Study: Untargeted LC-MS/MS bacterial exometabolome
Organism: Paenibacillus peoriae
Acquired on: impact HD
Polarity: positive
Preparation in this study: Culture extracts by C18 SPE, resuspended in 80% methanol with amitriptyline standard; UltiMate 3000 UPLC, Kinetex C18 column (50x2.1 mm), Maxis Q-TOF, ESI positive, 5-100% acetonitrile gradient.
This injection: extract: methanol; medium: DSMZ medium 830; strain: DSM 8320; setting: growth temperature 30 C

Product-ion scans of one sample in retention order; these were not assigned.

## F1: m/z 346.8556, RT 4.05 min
m/z 86.0491,679 / 95.0417,679 / 104.9492,630 / 175.1238,641 / 212.0722,570 / 232.1335,576 / 236.1350,945 / 242.1375,619 / 246.0802,711 / 248.0931,684 / 253.1390,657 / 254.0858,565 / 255.1444,673 / 259.1432,1183 / 262.9636,858 / 263.1022,657 / 267.0992,842 / 268.1534,570 / 269.1002,955 / 281.8244,668 / 282.2719,2480 / 284.2526,10000 / 285.2559,1981 / 325.2736,733 / 334.8441,1005 / 340.8534,695 / 344.2826,613 / 346.8524,1053.

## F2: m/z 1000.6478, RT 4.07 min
m/z 284.2527,169 / 378.2632,72 / 477.3372,70 / 588.3367,61 / 1000.6488,10000.

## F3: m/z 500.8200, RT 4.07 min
m/z 86.0492,4497 / 124.0002,880 / 157.1005,760 / 159.0435,1015 / 174.0547,738 / 184.0306,1162 / 185.1351,1221 / 201.0604,1975 / 202.0573,1786 / 213.1382,1049 / 218.0898,2585 / 228.0741,990 / 284.2536,5864 / 285.2570,935 / 288.1010,1511 / 305.1329,865 / 313.2216,1439 / 325.2801,829 / 377.2855,760 / 385.3056,760 / 395.2912,6157 / 396.2979,1542 / 413.3044,5352 / 414.3072,948 / 466.3680,2158 / 484.3811,10000 / 485.3822,3137 / 494.3665,1096.

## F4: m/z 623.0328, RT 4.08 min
m/z 289.9280,579 / 331.9387,766 / 351.9488,591 / 353.9421,424 / 393.9591,1495 / 413.9680,1572 / 415.9633,1218 / 455.9795,1561 / 457.9762,406 / 475.9879,1671 / 477.9838,3022 / 478.9828,400 / 540.0031,9292 / 541.0057,1179 / 558.0135,2952 / 623.0313,10000.

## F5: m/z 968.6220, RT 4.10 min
m/z 284.2526,917 / 285.2585,223 / 395.2168,50 / 685.3690,58 / 950.6127,176 / 951.6074,142 / 968.6216,10000.

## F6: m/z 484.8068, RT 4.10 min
m/z 86.0497,1654 / 157.1009,1122 / 159.0443,851 / 183.0847,957 / 185.0985,1181 / 185.1373,1185 / 187.0420,1041 / 198.1258,1034 / 202.0564,1094 / 204.0712,1272 / 234.1713,1388 / 256.0718,1213 / 273.1001,978 / 274.0860,1847 / 282.2715,894 / 284.2521,9917 / 285.2541,2495 / 291.1151,712 / 308.2557,827 / 326.2687,1080 / 345.1266,1080 / 377.2822,1150 / 395.2932,10000 / 396.2956,2236 / 448.3639,775 / 462.2990,712 / 466.3668,5312 / 467.3727,2092.

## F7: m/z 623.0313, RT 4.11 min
m/z 331.9401,771 / 351.9477,592 / 353.9453,459 / 393.9594,1730 / 413.9665,977 / 415.9633,1161 / 455.9812,1531 / 457.9796,438 / 475.9879,1809 / 477.9827,2962 / 540.0036,7985 / 541.0059,857 / 558.0146,3180 / 623.0316,10000.

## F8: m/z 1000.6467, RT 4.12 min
m/z 324.2618,185 / 526.2911,185 / 982.6533,206 / 998.6371,310 / 1000.6498,10000.

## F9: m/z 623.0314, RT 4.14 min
m/z 331.9399,965 / 351.9468,585 / 393.9616,1410 / 413.9669,1042 / 415.9636,1184 / 455.9817,1270 / 457.9777,417 / 475.9872,1740 / 477.9821,3183 / 540.0023,7996 / 541.0040,685 / 558.0142,3301 / 559.0176,456 / 623.0312,10000.

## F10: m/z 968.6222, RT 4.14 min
m/z 284.2495,1001 / 285.2563,163 / 362.1553,79 / 475.2412,69 / 477.3380,93 / 685.3421,145 / 950.6143,118 / 951.6136,113 / 966.6167,79 / 968.6217,10000.

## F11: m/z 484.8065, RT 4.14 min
m/z 86.0488,2078 / 110.0300,787 / 131.0438,828 / 185.1352,925 / 202.0548,1445 / 204.0677,844 / 213.1366,1299 / 248.1707,1129 / 256.0701,723 / 267.2234,682 / 273.1029,950 / 274.0897,999 / 284.2515,10000 / 285.2552,1421 / 291.1133,1331 / 304.2150,909 / 326.2638,682 / 334.6913,698 / 337.0900,925 / 345.1171,706 / 355.2463,852 / 377.2828,779 / 378.2826,690 / 395.2920,7363 / 396.2956,2046 / 413.3145,852 / 466.3711,3457 / 467.3723,990.

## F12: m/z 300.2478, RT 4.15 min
m/z 69.0175,222 / 83.0354,201 / 93.0240,252 / 97.0626,334 / 98.9322,638 / 101.9075,213 / 109.0552,249 / 111.0415,204 / 116.9445,310 / 123.0782,270 / 125.0578,231 / 134.9594,219 / 135.0800,456 / 149.0980,267 / 195.0874,255 / 197.9490,462 / 208.9299,228 / 223.1854,231 / 225.1203,237 / 240.2094,2059 / 241.2090,204 / 252.9505,252 / 258.2229,1594 / 265.2100,483 / 282.2387,407 / 300.2480,10000.
